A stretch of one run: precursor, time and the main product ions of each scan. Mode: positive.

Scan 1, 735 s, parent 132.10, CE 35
<pre>
86.09   1.000
</pre>

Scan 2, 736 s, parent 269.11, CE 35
<pre>
136.10   0.820
137.11   1.000
</pre>

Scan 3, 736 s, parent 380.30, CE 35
<pre>
249.09   0.153
311.97   1.000
</pre>

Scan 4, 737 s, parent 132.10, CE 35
<pre>
86.10   1.000
</pre>

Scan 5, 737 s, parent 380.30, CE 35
<pre>
249.23   0.110
311.95   1.000
</pre>

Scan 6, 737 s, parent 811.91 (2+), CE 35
<pre>
666.17   0.086
666.90   0.171
680.25   0.275
680.96   0.562
723.21   0.131
736.65   0.433
737.30   1.000
737.92   0.302
788.97   0.371
794.14   0.133
1165.67   0.166
1166.50   0.156
1222.60   0.071
1223.57   0.084
</pre>

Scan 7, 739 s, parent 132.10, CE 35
<pre>
86.12   1.000
</pre>

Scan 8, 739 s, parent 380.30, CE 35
<pre>
249.12   0.074
311.94   1.000
</pre>

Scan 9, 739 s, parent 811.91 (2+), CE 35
<pre>
666.76   0.141
680.20   0.209
680.96   0.456
723.54   0.122
736.68   0.330
737.45   1.000
788.76   0.233
789.54   0.071
794.25   0.102
1067.55   0.064
1164.63   0.070
1165.54   0.104
1166.50   0.149
1223.55   0.086
</pre>

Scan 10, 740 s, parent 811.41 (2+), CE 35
<pre>
666.13   0.111
680.21   0.464
680.96   0.187
722.82   0.139
728.19   0.062
736.78   1.000
737.46   0.341
788.53   0.297
793.61   0.115
1066.45   0.092
1164.42   0.089
1165.52   0.172
1166.57   0.074
1222.57   0.089
</pre>

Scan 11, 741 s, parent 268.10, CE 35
<pre>
136.07   1.000
</pre>

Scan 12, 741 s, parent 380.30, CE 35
<pre>
249.16   0.031
311.97   1.000
</pre>

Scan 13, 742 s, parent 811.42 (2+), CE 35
<pre>
666.13   0.100
680.02   0.210
680.71   0.401
722.97   0.185
736.75   1.000
737.50   0.311
788.45   0.230
793.63   0.101
1065.42   0.055
1066.48   0.094
1164.50   0.063
1165.51   0.189
1166.52   0.059
1222.58   0.094
</pre>

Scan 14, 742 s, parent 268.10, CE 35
<pre>
136.11   1.000
</pre>

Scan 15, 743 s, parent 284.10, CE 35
<pre>
152.04   1.000
</pre>

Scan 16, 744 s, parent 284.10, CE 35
<pre>
152.09   1.000
</pre>

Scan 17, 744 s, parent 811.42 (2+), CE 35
<pre>
666.47   0.112
680.21   0.555
680.97   0.130
722.77   0.118
728.06   0.075
736.76   1.000
737.47   0.348
788.30   0.160
788.92   0.057
793.60   0.092
1066.44   0.075
1164.48   0.096
1165.47   0.209
1222.51   0.095
</pre>

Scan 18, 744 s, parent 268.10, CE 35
<pre>
136.08   1.000
240.00   0.023
</pre>

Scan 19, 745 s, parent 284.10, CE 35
<pre>
152.06   1.000
</pre>

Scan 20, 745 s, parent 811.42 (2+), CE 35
<pre>
666.18   0.102
679.84   0.074
680.49   0.408
722.83   0.091
728.14   0.053
736.93   1.000
788.32   0.120
789.10   0.052
793.58   0.082
1066.47   0.058
1164.43   0.067
1165.51   0.155
1166.62   0.053
1222.54   0.062
</pre>

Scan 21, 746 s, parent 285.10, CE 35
<pre>
152.12   0.767
153.10   1.000
</pre>

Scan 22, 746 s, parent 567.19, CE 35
<pre>
284.14   1.000
553.85   0.021
</pre>

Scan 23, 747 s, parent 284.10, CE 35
<pre>
152.10   1.000
</pre>

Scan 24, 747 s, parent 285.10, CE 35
<pre>
152.06   0.815
153.04   1.000
</pre>

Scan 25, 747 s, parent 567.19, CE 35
<pre>
284.01   1.000
</pre>

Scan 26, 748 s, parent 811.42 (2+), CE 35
<pre>
666.75   0.091
679.79   0.098
680.49   0.437
722.79   0.071
728.61   0.057
736.94   1.000
737.97   0.041
788.51   0.193
793.52   0.084
1066.49   0.053
1164.55   0.063
1165.59   0.185
1166.55   0.063
1222.56   0.075
</pre>

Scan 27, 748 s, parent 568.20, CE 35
<pre>
284.02   1.000
285.05   0.765
334.29   0.027
358.51   0.037
404.72   0.021
405.59   0.029
489.88   0.027
509.21   0.026
523.22   0.061
532.10   0.033
550.37   0.035
554.35   0.159
</pre>

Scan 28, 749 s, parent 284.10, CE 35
<pre>
152.09   1.000
</pre>

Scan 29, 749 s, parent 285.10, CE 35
<pre>
152.08   0.778
153.07   1.000
</pre>

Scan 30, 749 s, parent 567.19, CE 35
<pre>
284.14   1.000
480.02   0.025
554.03   0.041
</pre>

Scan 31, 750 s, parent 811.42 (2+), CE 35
<pre>
666.23   0.109
680.25   0.396
680.99   0.150
722.81   0.145
727.89   0.049
736.77   1.000
737.48   0.332
788.48   0.221
793.66   0.121
1066.44   0.059
1164.62   0.086
1165.56   0.134
1166.47   0.049
1222.54   0.050
</pre>

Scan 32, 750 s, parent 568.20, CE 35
<pre>
180.18   0.066
196.22   0.109
203.89   0.061
235.31   0.106
243.24   0.086
284.19   0.419
285.17   1.000
334.08   0.116
422.90   0.073
488.48   0.194
550.22   0.142
553.37   0.221
554.70   0.305
555.94   0.141
</pre>

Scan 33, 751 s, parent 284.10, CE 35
<pre>
152.07   1.000
</pre>

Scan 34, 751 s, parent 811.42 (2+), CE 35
<pre>
666.54   0.124
679.95   0.183
680.57   0.305
722.94   0.152
728.09   0.049
736.94   1.000
737.81   0.053
788.50   0.186
793.61   0.098
1066.41   0.052
1164.41   0.052
1165.53   0.176
1166.57   0.052
1222.58   0.055
</pre>

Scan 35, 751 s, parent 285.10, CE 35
<pre>
152.09   0.841
153.06   1.000
</pre>

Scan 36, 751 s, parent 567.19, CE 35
<pre>
284.07   1.000
286.26   0.057
406.33   0.055
408.36   0.087
464.24   0.108
470.25   0.145
482.66   0.136
492.23   0.206
507.14   0.161
524.25   0.084
538.40   0.131
539.39   0.095
549.83   0.127
553.87   0.172
</pre>

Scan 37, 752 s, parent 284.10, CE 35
<pre>
152.02   1.000
</pre>

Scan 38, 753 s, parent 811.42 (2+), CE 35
<pre>
666.37   0.141
680.26   0.485
681.01   0.201
722.85   0.148
736.81   1.000
737.45   0.360
788.67   0.253
793.69   0.145
802.15   0.058
1066.51   0.069
1164.51   0.077
1165.56   0.195
1166.62   0.073
1222.64   0.077
</pre>

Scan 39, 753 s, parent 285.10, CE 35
<pre>
152.00   0.865
153.06   1.000
197.11   0.043
222.96   0.056
243.09   0.031
267.12   0.052
</pre>

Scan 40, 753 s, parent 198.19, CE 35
<pre>
69.09   0.618
79.14   0.333
81.06   0.432
83.02   1.000
93.14   0.421
95.11   0.530
97.07   0.992
100.18   0.345
107.15   0.591
111.18   0.324
114.25   0.321
121.02   0.557
128.13   0.262
180.08   0.683
</pre>

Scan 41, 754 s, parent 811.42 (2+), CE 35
<pre>
666.19   0.079
680.26   0.435
680.92   0.119
722.86   0.083
736.90   1.000
788.26   0.116
789.00   0.058
793.25   0.048
793.87   0.043
802.07   0.041
1066.46   0.070
1164.51   0.064
1165.54   0.161
1222.47   0.050
</pre>

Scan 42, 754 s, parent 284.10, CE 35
<pre>
152.03   1.000
</pre>

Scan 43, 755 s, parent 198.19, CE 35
<pre>
69.08   0.432
72.08   0.266
81.20   0.556
83.20   1.000
93.13   0.400
95.20   0.474
97.08   0.907
100.18   0.318
107.08   0.449
111.14   0.332
114.06   0.356
121.23   0.596
128.22   0.279
180.16   0.823
</pre>

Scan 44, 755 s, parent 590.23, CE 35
<pre>
245.11   1.000
346.18   0.035
356.13   0.074
374.09   0.147
572.27   0.075
</pre>

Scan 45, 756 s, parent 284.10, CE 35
<pre>
152.08   1.000
</pre>

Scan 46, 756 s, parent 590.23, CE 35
<pre>
245.14   1.000
346.25   0.050
356.20   0.081
374.17   0.169
572.18   0.070
</pre>

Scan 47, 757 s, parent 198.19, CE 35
<pre>
69.07   0.609
81.16   0.525
83.17   0.846
86.12   0.278
93.21   0.374
95.20   0.491
97.13   1.000
100.18   0.419
107.21   0.676
111.08   0.297
114.12   0.317
121.08   0.634
128.24   0.466
180.06   0.999
</pre>

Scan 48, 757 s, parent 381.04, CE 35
<pre>
311.98   0.332
312.96   1.000
</pre>

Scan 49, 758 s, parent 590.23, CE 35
<pre>
245.15   1.000
346.12   0.035
356.16   0.066
374.13   0.161
443.11   0.028
572.12   0.088
</pre>

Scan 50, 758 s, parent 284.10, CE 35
<pre>
152.04   1.000
</pre>

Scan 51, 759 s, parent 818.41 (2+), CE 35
<pre>
679.77   0.541
680.42   0.217
736.27   0.773
736.95   0.432
744.67   0.226
777.76   0.559
778.52   0.266
786.36   1.000
786.98   0.617
1065.42   0.298
1164.45   0.607
1165.54   0.294
1221.51   0.226
1358.57   0.186
</pre>

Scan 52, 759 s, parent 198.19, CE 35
<pre>
69.08   0.591
72.22   0.242
81.11   0.447
83.20   1.000
93.13   0.508
95.16   0.531
97.09   0.950
100.05   0.356
107.15   0.500
111.20   0.365
114.16   0.316
121.21   0.603
128.25   0.242
180.20   0.601
</pre>

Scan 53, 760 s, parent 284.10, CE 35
<pre>
152.06   1.000
169.11   0.054
223.22   0.051
240.09   0.022
242.03   0.025
243.23   0.026
247.33   0.022
260.84   0.024
265.51   0.022
266.40   0.024
267.05   0.031
275.37   0.057
</pre>

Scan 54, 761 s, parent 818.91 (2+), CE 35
<pre>
666.09   0.185
679.84   0.271
680.45   0.316
722.65   0.138
736.53   0.761
744.51   0.138
778.04   0.469
786.59   1.000
787.42   0.145
801.46   0.145
1065.44   0.228
1164.49   0.327
1165.50   0.227
1222.60   0.109
</pre>

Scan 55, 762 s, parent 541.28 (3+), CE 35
<pre>
456.23   0.022
491.41   0.141
497.70   0.028
509.66   0.067
525.65   0.074
582.70   0.035
680.05   0.048
736.50   1.000
737.44   0.040
</pre>

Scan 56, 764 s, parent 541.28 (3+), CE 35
<pre>
491.37   0.135
497.74   0.025
509.68   0.096
525.54   0.043
679.80   0.037
736.50   1.000
737.39   0.033
</pre>

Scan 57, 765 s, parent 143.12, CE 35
<pre>
71.05   0.108
83.17   0.032
85.12   0.028
97.14   0.095
99.08   0.049
101.48   0.059
102.15   0.453
107.05   0.037
115.19   0.061
122.54   0.286
123.23   0.047
125.11   1.000
131.37   0.066
134.19   0.054
</pre>

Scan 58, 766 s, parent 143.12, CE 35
<pre>
69.16   0.026
71.09   0.108
83.21   0.029
97.17   0.175
99.09   0.032
102.03   0.486
107.17   0.050
115.14   0.049
120.16   0.031
122.55   0.280
123.18   0.023
125.00   1.000
131.30   0.148
134.28   0.098
</pre>

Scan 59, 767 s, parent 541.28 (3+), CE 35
<pre>
491.33   0.125
497.85   0.039
509.62   0.078
525.60   0.052
582.87   0.026
626.36   0.023
679.81   0.029
736.51   1.000
737.48   0.020
</pre>

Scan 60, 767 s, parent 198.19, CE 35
<pre>
69.10   0.517
81.11   0.495
83.08   1.000
93.14   0.567
95.17   0.660
97.07   0.859
100.16   0.311
107.14   0.557
111.17   0.376
114.13   0.400
121.08   0.476
125.28   0.266
128.23   0.405
180.18   0.408
</pre>

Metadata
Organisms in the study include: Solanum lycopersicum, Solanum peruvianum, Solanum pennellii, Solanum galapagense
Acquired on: LTQ-FT (Thermo Fisher Scientific)
This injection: cultivar: Furikoma; tissue: fruit; organism: Solanum lycopersicum
Project: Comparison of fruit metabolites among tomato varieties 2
